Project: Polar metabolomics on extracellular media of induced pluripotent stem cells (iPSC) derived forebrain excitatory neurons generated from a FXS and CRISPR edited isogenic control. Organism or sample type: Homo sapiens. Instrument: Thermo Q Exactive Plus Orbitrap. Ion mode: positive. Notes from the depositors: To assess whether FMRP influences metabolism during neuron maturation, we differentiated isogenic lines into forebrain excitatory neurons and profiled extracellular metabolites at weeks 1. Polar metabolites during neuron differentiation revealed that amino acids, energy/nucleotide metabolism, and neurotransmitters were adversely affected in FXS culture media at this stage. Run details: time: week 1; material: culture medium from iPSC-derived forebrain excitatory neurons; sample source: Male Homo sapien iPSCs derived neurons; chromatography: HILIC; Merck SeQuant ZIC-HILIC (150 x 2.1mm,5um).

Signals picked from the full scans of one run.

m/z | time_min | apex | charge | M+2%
203.053 | 7.97 | 7.0e5 | - | -
234.077 | 8.02 | 1.0e7 | 1 | 5
132.077 | 8.02 | 2.1e6 | - | -
297.111 | 8.02 | 6.8e5 | - | -
120.069 | 8.05 | 6.3e5 | 1 | -
74.061 | 8.07 | 2.6e7 | - | -
106.087 | 8.07 | 1.4e6 | - | -
292.103 | 8.07 | 6.5e5 | 1 | -
90.055 | 8.09 | 6.7e6 | - | -
88.076 | 8.09 | 2.9e6 | - | -
86.097 | 8.09 | 2.0e6 | - | -
250.051 | 8.09 | 1.6e6 | - | -
132.066 | 8.12 | 3.5e7 | 1 | 1
258.110 | 8.12 | 2.5e6 | 1 | -
72.081 | 8.12 | 1.7e6 | - | -
110.072 | 8.14 | 2.4e7 | 1 | -
86.061 | 8.14 | 4.2e6 | 1 | -
88.076 | 8.14 | 2.8e6 | - | -
318.129 | 8.14 | 1.2e6 | 1 | -
280.092 | 8.14 | 9.7e5 | 1 | -
93.045 | 8.14 | 8.5e5 | - | -
162.097 | 8.14 | 8.3e5 | - | -
130.159 | 8.14 | 7.9e5 | - | -
114.055 | 8.14 | 7.8e5 | 1 | -
156.084 | 8.14 | 5.6e5 | - | -
132.077 | 8.17 | 1.1e7 | 1 | 1
111.056 | 8.17 | 1.6e6 | - | -
156.077 | 8.19 | 8.0e7 | 1 | 1
90.055 | 8.19 | 8.8e6 | 1 | -
178.059 | 8.19 | 7.4e6 | 1 | -
104.107 | 8.21 | 8.7e5 | - | -
389.047 | 8.21 | 6.0e5 | - | -
111.075 | 8.24 | 1.4e6 | - | -
157.074 | 8.24 | 8.8e5 | - | -
86.097 | 8.26 | 1.8e6 | - | -
309.129 | 8.26 | 1.4e6 | 1 | -
367.066 | 8.28 | 6.2e5 | - | -
84.045 | 8.31 | 1.4e7 | - | -
116.071 | 8.31 | 4.8e6 | - | -
74.097 | 8.33 | 4.5e6 | - | -
